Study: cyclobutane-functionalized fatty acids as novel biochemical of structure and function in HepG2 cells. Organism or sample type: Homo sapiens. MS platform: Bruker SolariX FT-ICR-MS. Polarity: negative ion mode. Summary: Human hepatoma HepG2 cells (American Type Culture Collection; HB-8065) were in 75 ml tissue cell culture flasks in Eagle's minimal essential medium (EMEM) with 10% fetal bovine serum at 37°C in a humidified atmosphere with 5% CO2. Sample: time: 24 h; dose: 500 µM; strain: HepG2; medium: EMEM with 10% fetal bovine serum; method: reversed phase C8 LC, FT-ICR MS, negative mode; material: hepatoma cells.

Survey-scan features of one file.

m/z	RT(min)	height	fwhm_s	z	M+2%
791.503	25.59	9.6e4	8	-	-
370.257	25.61	1.2e5	18	-	-
773.561	25.61	1.0e5	6	-	-
1549.021	25.61	9.4e4	7	-	-
148.112	25.62	1.1e5	16	-	-
249.532	25.62	6.3e4	8	-	-
815.530	25.67	1.3e5	9	-	-
270.859	25.67	1.2e5	41	-	-
747.574	25.67	9.4e4	7	-	-
981.098	25.68	1.0e5	7	-	-
850.537	25.68	1.0e5	10	-	-
776.563	25.70	1.0e5	4	-	-
1548.021	25.71	1.3e5	11	-	-
648.456	25.71	1.2e5	4	-	-
271.193	25.71	5.9e4	17	-	-
808.577	25.73	1.0e5	14	-	-
888.550	25.74	1.4e5	20	-	-
748.533	25.76	9.2e4	9	-	-
395.278	25.82	7.0e4	4	-	-
826.516	25.83	1.1e5	17	-	-
776.486	25.85	1.0e5	13	-	-
887.540	25.86	9.0e4	7	-	-
1471.043	25.89	9.5e4	7	-	-
775.512	25.91	1.3e5	17	-	-
789.527	25.91	7.8e4	8	-	-
639.520	25.91	7.3e4	9	-	-
1362.001	25.92	1.0e5	9	-	-
250.185	25.92	5.9e4	9	-	-
267.865	25.94	7.8e4	30	-	-
249.532	25.94	6.7e4	7	-	-
728.522	25.95	1.2e5	6	-	-
776.483	25.95	1.1e5	22	-	-
859.666	25.95	1.0e5	14	-	-
242.850	25.95	8.3e4	11	-	-
1544.009	25.97	1.4e5	13	-	-
1548.021	25.97	1.1e5	7	-	-
1360.998	26.00	1.2e5	6	-	-
741.483	26.01	1.4e5	15	-	-
699.481	26.01	1.2e5	29	-	-
250.796	26.01	8.2e4	8	-	-
